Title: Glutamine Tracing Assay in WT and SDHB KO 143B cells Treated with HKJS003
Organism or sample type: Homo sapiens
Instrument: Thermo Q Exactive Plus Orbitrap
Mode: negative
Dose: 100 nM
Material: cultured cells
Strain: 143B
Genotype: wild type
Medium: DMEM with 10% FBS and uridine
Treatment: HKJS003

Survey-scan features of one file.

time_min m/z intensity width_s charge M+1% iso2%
8.77 361.047 8.8e4 10 - - -
8.77 222.078 8.3e4 4 1 20 -
8.77 304.130 7.1e4 8 - - -
8.77 251.985 6.6e4 7 - - -
8.77 228.052 6.5e4 3 - - -
8.79 164.071 3.3e5 153 - - -
8.79 329.112 2.2e5 7 - - -
8.79 397.115 1.7e5 8 - - -
8.79 282.111 9.3e4 15 - - -
8.79 113.060 9.1e4 31 - - -
8.79 201.089 8.7e4 10 - - -
8.79 235.074 6.4e4 7 - - -
8.79 226.988 6.3e4 6 - - -
8.81 174.078 2.2e5 10 - - -
8.81 155.035 1.6e5 6 - - -
8.81 185.046 1.4e5 7 - - -
8.81 330.109 1.4e5 7 - - -
8.81 176.057 1.3e5 7 - - -
8.81 223.073 1.2e5 11 - - -
8.81 182.047 1.1e5 8 - - -
8.81 231.088 8.3e4 4 - - -
8.81 212.057 8.3e4 8 - - -
8.81 357.107 7.6e4 7 - - -
8.81 264.101 7.4e4 13 - - -
8.81 234.099 6.7e4 8 - - -
8.82 670.263 6.4e4 7 - - -
8.84 94.003 3.6e5 6 - - -
8.84 174.088 3.4e5 11 - - -
8.84 158.046 2.8e5 8 - - -
8.84 123.019 2.7e5 10 - - -
8.84 178.061 2.4e5 8 - - -
8.84 146.054 2.3e5 10 - - -
8.84 107.037 1.5e5 7 - - -
8.84 109.003 1.2e5 6 - - -
8.84 271.095 8.5e4 7 - - -
8.84 238.109 8.1e4 4 - - -
8.84 231.100 6.6e4 11 - - -
8.86 229.067 3.5e5 10 - - -
8.86 154.027 3.1e5 13 - - -
8.86 134.071 2.9e5 11 - - -
8.86 343.091 2.3e5 11 1 8 -
8.86 115.014 2.0e5 11 - - -
8.86 191.019 1.6e5 21 - - -
8.86 98.035 1.4e5 7 - - -
8.86 104.024 1.2e5 7 - - -
8.86 84.019 1.0e5 6 - - -
8.86 337.094 9.1e4 7 - - -
8.86 158.081 8.5e4 10 - - -
8.87 246.063 1.3e5 14 - - -
8.87 243.075 1.0e5 10 - - -
8.89 142.050 2.4e5 20 - - -
8.89 98.973 1.4e5 11 - - -
8.89 230.068 1.3e5 18 - - -
8.89 226.048 1.1e5 13 - - -
8.89 242.080 1.1e5 11 - - -
8.89 87.039 1.1e5 19 - - -
8.89 153.029 1.1e5 6 - - -
8.89 258.100 9.9e4 4 - - -
8.89 240.100 9.9e4 4 - - -
8.89 74.992 8.5e4 9 - - -
8.89 221.067 8.4e4 4 - - -
8.89 226.110 8.4e4 4 - - -
8.89 306.052 7.6e4 10 - - -
8.89 227.068 7.5e4 13 - - -
8.89 249.089 7.2e4 13 - - -
8.89 278.116 7.1e4 6 - - -
8.89 145.061 6.8e4 6 - - -
8.89 335.139 6.4e4 13 - - -
8.89 227.093 6.2e4 4 - - -
8.89 411.131 1.0e5 10 1 13 -
8.91 90.046 5.0e5 10 - - -
8.91 115.003 4.1e5 20 - - -
8.91 218.035 3.6e5 13 - - -
8.91 427.126 2.6e5 11 - - -
8.91 118.013 2.4e5 13 - - -
8.91 300.049 2.3e5 15 1 6 -
8.91 119.016 1.9e5 11 - - -
8.91 365.125 1.2e5 10 1 12 -
8.91 173.118 8.0e4 20 - - -
8.91 445.092 6.7e4 11 - - -
8.93 548.192 3.4e5 9 1 18 4
8.93 91.043 2.9e5 11 - - -
8.93 220.032 8.9e4 9 - - -
8.93 103.998 7.5e4 27 - - -
8.93 301.046 7.0e4 14 - - -
8.96 354.073 9.8e4 9 - - -
8.96 272.054 9.7e4 12 - - -
8.96 117.068 8.8e4 34 - - -
8.96 731.258 8.3e4 6 - - -
8.96 155.070 6.8e4 7 - - -
8.96 449.108 6.6e4 11 - - -
8.98 170.046 1.6e5 78 - - -
8.98 217.083 1.3e5 18 - - -
8.98 97.003 1.1e5 14 - - -
8.98 207.088 9.9e4 10 - - -
8.98 212.057 7.5e4 10 - - -
8.98 222.099 6.8e4 13 - - -
9.00 205.072 2.2e5 13 - - -
9.00 230.105 2.0e5 5 - - -
9.00 149.035 1.5e5 9 - - -
9.00 229.012 1.3e5 10 - - -
9.00 227.105 1.1e5 4 - - -
9.00 126.019 9.8e4 47 - - -
9.00 244.084 9.5e4 4 - - -
9.00 124.039 7.7e4 7 - - -
9.00 234.100 7.6e4 4 - - -
9.00 153.091 7.5e4 10 - - -
9.00 231.100 7.3e4 10 - - -
9.00 227.093 7.2e4 4 - - -
9.00 118.950 6.7e4 9 - - -
9.00 199.098 6.4e4 7 - - -
9.01 269.089 6.7e4 7 - - -
9.01 247.094 6.5e4 10 - - -
9.03 233.078 9.8e4 6 - - -
9.03 251.004 8.3e4 8 - - -
9.03 256.020 1.1e5 9 - - -
9.05 175.024 4.7e5 10 - - -
9.05 259.023 1.6e5 9 - - -
9.05 113.043 1.1e5 19 - - -
9.05 133.065 7.1e4 11 - - -
9.05 428.015 6.9e4 13 - - -
9.05 273.111 6.3e4 11 - - -
9.06 576.162 1.1e5 9 - - -
9.06 427.021 9.5e4 13 - - -
9.08 149.035 2.3e5 7 - - -
9.08 202.945 1.1e5 17 - - -
9.08 72.992 8.3e4 7 - - -
9.08 429.013 7.5e4 13 - - -
9.08 130.094 7.0e4 13 - - -
9.08 415.077 6.6e4 9 - - -
9.08 393.095 2.0e5 10 1 11 -
9.10 103.039 3.8e5 14 - - -
9.10 107.052 3.5e5 14 - - -
9.10 89.042 3.2e5 14 - - -
9.10 314.042 1.8e5 11 - - -
9.10 118.004 1.1e5 6 - - -
9.10 145.086 1.0e5 19 - - -
9.10 92.032 9.9e4 24 - - -
9.10 190.062 9.1e4 6 - - -
9.10 604.132 8.9e4 10 1 15 -
9.10 97.028 8.2e4 23 - - -
9.10 158.054 7.9e4 6 - - -
9.10 187.073 7.7e4 6 - - -
9.10 260.024 6.9e4 11 - - -
9.10 231.089 6.9e4 13 - - -
9.10 323.029 3.0e5 13 - - -
9.12 154.050 2.4e5 14 - - -
9.12 303.535 2.3e5 13 - - -
9.12 232.010 1.9e5 10 - - -
9.12 421.065 1.7e5 8 1 14 -
9.12 264.946 1.4e5 13 - - -
9.12 143.036 1.3e5 11 - - -
9.12 152.039 1.3e5 11 - - -
9.12 103.021 1.3e5 11 - - -
9.12 789.142 1.3e5 13 1 55 -
9.12 141.091 9.8e4 95 - - -
9.12 152.041 9.7e4 9 - - -
9.12 94.040 9.0e4 9 - - -
9.12 136.039 9.0e4 10 - - -
9.12 158.924 7.9e4 7 - - -
9.12 83.013 6.4e4 7 - - -
9.12 141.066 6.4e4 13 - - -
9.12 95.060 6.3e4 7 - - -
9.13 606.024 2.4e5 13 1 36 -
9.15 76.038 4.3e5 13 - - -
9.15 192.017 3.7e5 10 - - -
9.15 120.028 1.6e5 11 - - -
9.15 304.537 1.1e5 9 2 42 -
9.15 199.133 1.0e5 53 - - -
9.15 684.052 9.9e4 14 - - -
9.17 99.008 1.3e5 17 - - -
9.17 317.028 1.1e5 10 - - -
9.17 154.086 1.1e5 56 - - -
9.17 494.047 7.0e4 14 - - -
9.18 304.036 3.6e5 10 - - -
9.18 322.045 2.1e5 10 - - -
9.18 607.023 1.2e5 13 - - -
9.19 360.016 1.8e5 14 - - -
9.19 169.993 1.3e5 11 - - -
9.19 402.995 1.3e5 9 1 13 -
9.19 164.115 7.0e4 32 - - -
9.19 199.098 6.5e4 13 - - -
9.20 481.167 3.5e5 10 1 26 -
9.20 380.027 8.8e4 11 - - -
9.22 273.038 1.2e5 16 - - -
9.22 187.073 1.0e5 20 - - -
9.22 197.083 8.8e4 27 - - -
9.22 172.070 8.8e4 32 - - -
9.22 101.018 7.5e4 7 - - -
9.22 180.041 7.1e4 6 - - -
9.22 93.045 6.7e4 13 - - -
9.22 153.091 6.4e4 10 - - -
9.22 133.065 6.2e4 10 - - -
9.22 614.137 3.6e5 12 1 34 12
9.22 467.151 1.3e5 9 1 22 -
9.22 607.115 1.1e5 13 - - -
9.24 495.183 3.0e5 10 1 24 -
9.24 509.198 1.8e5 9 - - -
9.24 203.068 1.5e5 24 - - -
9.24 613.140 1.5e5 13 - - -
